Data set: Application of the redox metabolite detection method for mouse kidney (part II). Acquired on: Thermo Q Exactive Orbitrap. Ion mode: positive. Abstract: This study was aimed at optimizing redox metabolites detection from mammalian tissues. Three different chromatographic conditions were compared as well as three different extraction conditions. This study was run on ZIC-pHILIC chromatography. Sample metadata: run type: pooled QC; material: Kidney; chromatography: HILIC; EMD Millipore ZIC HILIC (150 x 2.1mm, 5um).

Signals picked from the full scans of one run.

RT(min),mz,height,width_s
12.76,343.074,1.6e5,15
12.76,646.988,1.6e5,20
12.76,676.041,1.5e5,24
12.76,976.612,1.3e5,15
12.76,164.128,1.2e5,46
12.76,879.151,1.2e5,9
12.76,990.730,7.3e4,13
12.76,976.723,6.7e4,13
12.76,744.964,6.6e4,15
12.79,625.006,6.7e5,15
12.79,163.108,5.8e5,24
12.79,810.780,5.7e5,28
12.79,732.210,5.3e5,24
12.79,799.230,5.2e5,28
12.79,581.042,3.8e5,15
12.79,742.965,3.6e5,31
12.79,810.325,3.0e5,31
12.79,878.852,3.0e5,28
12.79,618.989,2.3e5,15
12.79,810.962,2.2e5,24
12.79,130.086,1.9e5,24
12.79,976.502,1.8e5,20
12.79,891.757,1.6e5,24
12.79,640.972,1.5e5,17
12.79,975.946,1.3e5,13
12.79,190.157,1.3e5,17
12.79,798.501,1.2e5,11
12.79,743.551,1.1e5,31
12.79,676.425,1.1e5,9
12.79,662.953,9.6e4,15
12.83,810.689,7.2e5,33
12.83,743.132,6.6e5,26
12.83,810.507,5.9e5,37
12.83,810.416,5.5e5,31
12.83,878.751,3.4e5,28
12.83,686.045,2.2e5,13
12.83,189.156,2.0e5,15
12.83,686.122,1.9e5,13
12.83,811.054,1.7e5,15
12.83,811.143,1.4e5,11
12.83,810.234,1.2e5,13
12.83,685.891,1.1e5,28
12.83,686.277,9.5e4,11
12.83,990.285,7.7e4,13
12.87,743.216,6.0e5,33
12.87,115.087,5.4e5,22
12.87,742.882,2.4e5,35
12.87,891.557,2.3e5,26
12.87,743.466,2.2e5,31
12.87,132.102,1.9e5,39
12.87,891.457,1.8e5,26
12.87,686.200,1.6e5,11
12.87,685.969,1.5e5,24
12.87,891.657,1.3e5,31
12.87,70.065,1.0e5,20
12.87,891.858,8.1e4,26
12.89,746.210,8.8e4,19
12.90,990.618,9.7e4,20
12.90,710.221,6.9e4,11
12.94,879.152,8.6e4,9
12.98,976.389,9.9e4,11
12.98,218.150,8.5e4,22
13.01,810.871,4.1e5,31
13.01,742.799,1.4e5,22
13.09,177.123,1.6e5,22
13.09,214.180,7.6e4,375
13.12,357.224,3.1e5,20
13.12,289.150,2.1e5,26
13.16,185.128,1.7e5,28
13.16,370.253,1.2e5,26
13.16,198.905,1.0e5,71
13.19,275.207,1.8e5,37
13.19,686.276,6.9e4,11
13.23,369.249,6.3e5,26
13.23,151.625,6.2e5,24
13.23,164.930,2.1e5,101
13.23,186.912,8.4e4,98
13.27,162.112,7.2e5,9
13.27,132.077,3.2e5,9
13.27,203.052,1.3e5,24
13.38,790.479,8.3e4,9
13.38,316.188,7.5e4,102
13.41,357.249,7.9e5,26
13.41,189.134,3.2e5,28
13.41,179.128,2.4e5,24
13.41,144.102,1.3e5,26
13.45,118.086,3.6e5,9
13.45,329.218,3.2e5,22
13.45,132.077,3.1e5,9
13.45,162.132,2.9e5,22
13.45,242.161,1.5e5,22
13.45,96.957,1.2e5,399
13.45,292.201,7.0e4,98
13.45,160.133,6.7e4,17
13.52,261.192,2.2e5,24
13.56,252.134,1.6e5,22
13.56,314.171,7.9e4,20
13.60,319.161,3.1e5,33
13.63,487.213,1.4e5,20
13.67,325.160,1.0e6,22
13.67,347.142,3.4e5,20
13.67,369.124,6.7e4,17
13.70,742.964,8.5e4,9
13.70,322.910,7.1e4,73
13.74,157.170,1.1e5,71
13.78,659.902,1.6e5,32
13.81,303.202,9.4e4,17
13.89,714.727,4.1e5,33
13.89,659.671,1.8e5,14
13.89,779.428,1.6e5,13
13.89,857.372,9.7e4,25
13.89,857.669,6.8e4,22
13.92,714.810,4.5e5,26
13.92,835.204,1.4e5,11
13.96,355.154,2.7e5,89
13.96,991.741,2.3e5,33
13.96,779.519,1.8e5,36
13.96,779.702,1.6e5,27
13.96,991.929,1.2e5,11
13.96,857.471,8.4e4,27
14.00,160.076,6.9e5,62
14.00,714.643,5.3e5,35
14.00,933.759,9.1e4,17
14.02,714.559,4.7e5,32
14.02,659.748,2.9e5,15
14.02,177.102,2.5e5,61
14.02,307.161,2.1e5,33
14.02,933.641,1.5e5,15
14.02,881.718,1.3e5,18
14.02,659.594,1.0e5,37
14.05,659.979,2.0e5,11
14.05,933.522,1.9e5,8
14.05,881.494,1.7e5,27
14.05,779.974,8.3e4,15
14.05,660.135,7.6e4,14
14.07,659.825,1.8e5,28
14.07,715.061,1.4e5,35
14.07,933.169,1.2e5,15
14.07,148.110,1.0e5,19
14.07,857.571,8.6e4,27
14.07,660.057,8.4e4,16
14.07,934.757,7.7e4,16
14.07,952.522,7.1e4,29
14.10,260.171,5.6e5,22
14.10,991.679,3.2e5,23
14.10,714.476,2.5e5,34
14.10,881.771,1.7e5,15
14.10,715.145,1.0e5,16
14.10,779.884,9.8e4,36
14.10,358.200,8.9e4,21
14.10,882.938,8.0e4,12
14.10,289.053,6.7e4,20
14.12,169.095,7.1e5,20
14.12,191.077,4.6e5,24
14.12,933.286,3.4e5,7
14.12,129.102,2.3e5,22
14.12,933.346,2.1e5,14
14.12,779.610,2.0e5,29
14.12,881.549,2.0e5,15
14.12,705.139,2.0e5,20
14.12,881.661,1.8e5,12
14.12,755.759,1.7e5,12
14.12,84.081,1.7e5,20
14.12,225.052,1.7e5,23
14.12,226.086,1.3e5,25
14.12,779.793,1.3e5,29
14.12,933.112,1.3e5,13
14.12,835.468,9.0e4,12
14.12,721.358,8.1e4,13
14.12,363.046,7.7e4,19
14.12,297.041,7.4e4,22
14.12,203.070,7.4e4,22
14.15,155.127,7.9e5,22
14.15,991.617,2.5e5,12
14.15,933.227,2.2e5,12
14.15,231.069,1.9e5,24
14.15,705.390,1.4e5,19
14.15,793.495,1.2e5,35
14.15,835.363,1.1e5,12
14.15,318.213,9.6e4,18
14.15,291.024,8.3e4,25
14.15,857.169,6.6e4,10
14.17,933.404,2.6e5,15
14.17,933.463,2.4e5,32
14.17,137.103,1.9e5,23
14.17,991.554,1.6e5,25
14.17,161.079,8.7e4,56
14.17,755.996,8.1e4,9
14.17,991.366,7.3e4,18
14.20,705.306,2.3e5,12
14.20,991.804,1.9e5,34
14.20,705.472,1.7e5,19
14.20,714.392,1.5e5,23
14.20,769.243,1.0e5,31
14.20,881.437,1.0e5,20
14.20,835.099,9.3e4,18
14.20,793.645,8.2e4,25
14.20,769.424,8.2e4,18
14.22,705.223,2.4e5,28
14.22,991.490,1.9e5,12
14.22,123.594,1.8e5,22
14.22,705.056,1.6e5,25
14.22,881.603,1.3e5,9
14.22,769.060,1.2e5,20
14.22,651.206,7.7e4,12
14.24,651.053,1.2e5,31
14.24,933.699,8.7e4,19
14.24,755.949,8.6e4,6
14.27,991.868,1.9e5,12
14.27,704.972,1.1e5,29
14.27,769.515,7.1e4,9
14.29,793.394,1.5e5,6
14.29,933.579,1.5e5,19
14.29,755.806,1.3e5,28
14.29,835.310,1.3e5,10
14.29,769.333,1.0e5,25
14.32,769.151,8.1e4,21
14.37,755.900,1.4e5,10
14.37,933.640,1.3e5,27
14.37,793.543,8.9e4,16
14.39,715.059,9.5e4,19
14.44,258.110,3.2e5,10
14.44,835.151,1.1e5,12
14.44,132.077,9.3e4,16
14.44,768.969,7.0e4,10
14.47,162.112,1.7e5,15
14.49,755.711,1.0e5,34
14.52,704.888,6.7e4,12
14.54,218.186,2.1e5,66
14.54,881.438,8.3e4,16
14.57,255.097,9.3e5,40
14.57,175.110,2.4e5,15
14.57,835.258,9.6e4,39
14.67,175.107,1.2e5,19
14.67,184.889,1.1e5,144
14.69,175.127,2.7e5,25
14.69,70.065,1.2e5,28
14.69,175.131,6.6e4,25
14.72,130.097,1.6e5,28
14.72,116.071,1.3e5,34
14.77,176.116,6.7e5,28
14.77,197.101,4.0e5,24
14.79,158.092,1.8e5,28
14.79,219.083,1.6e5,21
14.79,175.180,9.2e4,33
14.79,253.096,6.6e4,22
14.82,175.056,9.3e4,24
14.84,175.129,1.7e5,40
14.87,175.113,3.0e5,19
14.87,184.124,1.8e5,27
14.89,162.907,1.1e5,132
14.92,258.110,2.7e5,6
15.37,189.134,1.8e5,22
15.62,714.644,7.3e4,10
15.77,340.267,6.9e4,378
15.87,933.345,1.1e5,12
16.09,130.933,8.0e4,370
16.37,236.897,7.7e4,289
16.59,120.102,3.3e5,231
16.67,339.264,2.9e5,419
16.82,258.110,1.3e5,6
16.82,104.107,1.2e5,6
16.82,162.112,1.1e5,6
17.26,256.983,6.7e4,148
17.31,275.207,9.3e4,54
17.34,378.900,1.0e5,168
17.34,274.994,7.5e4,150
17.56,258.110,8.8e4,6
17.71,181.939,1.0e5,40
17.74,311.944,1.4e5,177
17.74,251.978,7.6e4,145
18.01,274.944,2.4e5,195
18.01,352.921,9.9e4,235
18.04,233.967,3.1e5,180
18.09,198.001,1.9e5,175
18.09,346.982,1.5e5,181
18.14,257.967,1.3e5,187
18.14,452.881,8.9e4,196
18.16,197.017,1.3e5,126
18.19,164.103,8.0e4,45
18.31,375.937,9.6e4,198
18.34,351.937,2.8e5,193
18.34,300.923,7.3e4,162
18.39,250.994,8.5e4,156
18.41,174.001,2.3e5,156
18.51,155.990,1.1e5,153
18.51,438.841,7.1e4,120
18.54,234.181,1.4e5,87
18.61,162.112,9.0e4,7
18.64,374.903,3.1e5,199
18.64,273.960,3.0e5,166
18.71,165.087,3.0e5,43
18.71,418.893,1.1e5,177
18.84,196.967,1.2e5,126
18.84,297.960,1.1e5,192
18.86,195.983,7.9e4,67
18.94,136.950,1.5e5,304
18.96,340.916,1.0e5,72
19.01,422.864,1.1e5,78
19.01,334.873,6.7e4,76
19.04,162.929,3.5e5,385
19.06,296.926,3.2e5,90
19.16,218.949,2.2e5,43
19.16,362.898,1.9e5,36
19.16,366.869,9.3e4,19
19.16,242.914,8.7e4,12
19.16,284.920,8.7e4,22
19.16,406.888,7.6e4,16
19.19,202.921,4.6e5,61
19.19,268.893,3.7e5,24
19.19,186.944,1.1e5,57
19.19,224.881,6.9e4,18
19.21,308.885,3.0e5,22
19.21,226.904,8.9e4,16
19.21,292.908,8.3e4,22
19.24,374.857,2.3e5,25
19.24,546.793,1.6e5,24
19.24,480.821,1.2e5,21
19.24,226.936,9.3e4,28
19.24,306.902,8.5e4,15
19.24,186.912,7.9e4,30
19.26,484.895,2.4e5,55
19.26,414.850,2.0e5,18
19.26,586.786,8.5e4,19
19.29,652.757,1.3e5,18
19.29,286.928,1.2e5,48
19.34,312.907,1.2e5,52
19.36,444.851,9.3e4,52
19.36,550.814,7.0e4,55
19.39,484.844,1.1e5,45
19.39,498.830,8.4e4,37
19.41,378.879,1.2e5,51
19.41,531.815,1.0e5,40
19.41,487.841,9.1e4,40
19.46,800.812,1.5e5,39
19.49,780.803,2.0e5,36
19.49,583.811,1.1e5,33
19.51,128.957,1.1e5,21
19.54,581.838,1.8e5,36
19.54,128.948,1.7e5,13
19.54,447.849,1.1e5,42
19.54,584.799,9.3e4,45
19.54,128.946,9.1e4,12
19.54,910.722,7.5e4,39
19.56,826.739,2.1e5,33
19.56,718.803,1.6e5,34
19.56,687.802,1.4e5,34
19.56,551.812,1.1e5,39
19.56,256.059,8.3e4,33
19.59,234.077,3.8e5,49
19.59,592.802,3.4e5,42
19.59,727.821,1.9e5,36
19.59,656.802,1.2e5,36
19.59,932.703,8.7e4,34
19.59,590.856,8.5e4,37
19.59,559.856,7.1e4,34
19.61,508.847,4.5e5,42
19.61,917.768,1.1e5,34
19.61,709.784,9.4e4,31
19.64,866.757,1.1e5,30
19.66,464.883,3.4e5,42
19.66,380.900,3.3e5,43
19.66,906.776,2.0e5,36
19.66,884.795,9.6e4,39
19.66,968.776,6.9e4,36
19.66,528.856,6.8e4,39
19.69,252.928,5.9e5,40
19.69,654.829,4.5e5,42
19.69,698.793,4.0e5,40
19.69,358.892,2.9e5,45
19.69,716.830,2.6e5,40
19.69,128.948,2.3e5,13
19.69,696.821,2.3e5,37
19.69,548.865,2.2e5,43
19.69,212.936,2.0e5,34
19.69,643.838,1.9e5,39
19.69,707.812,1.8e5,36
19.69,612.838,1.7e5,33
19.69,928.758,1.6e5,36
19.69,674.838,1.3e5,39
19.69,605.792,1.3e5,39
19.69,853.795,1.3e5,33
19.69,236.922,1.1e5,31
19.69,939.749,1.0e5,30
19.69,895.786,9.4e4,36
19.69,234.913,8.5e4,7
19.69,758.821,8.4e4,34
19.69,908.748,8.0e4,27
19.69,626.789,7.7e4,39
19.69,381.878,7.5e4,40
19.69,488.839,6.8e4,37
19.69,689.774,6.7e4,36
19.71,486.838,9.4e5,43
19.71,614.811,4.8e5,42
19.71,570.847,4.2e5,43
19.71,822.794,2.3e5,39
19.71,749.803,1.7e5,34
19.71,623.829,1.7e5,34
19.71,698.766,1.5e5,39
19.71,316.188,1.5e5,63
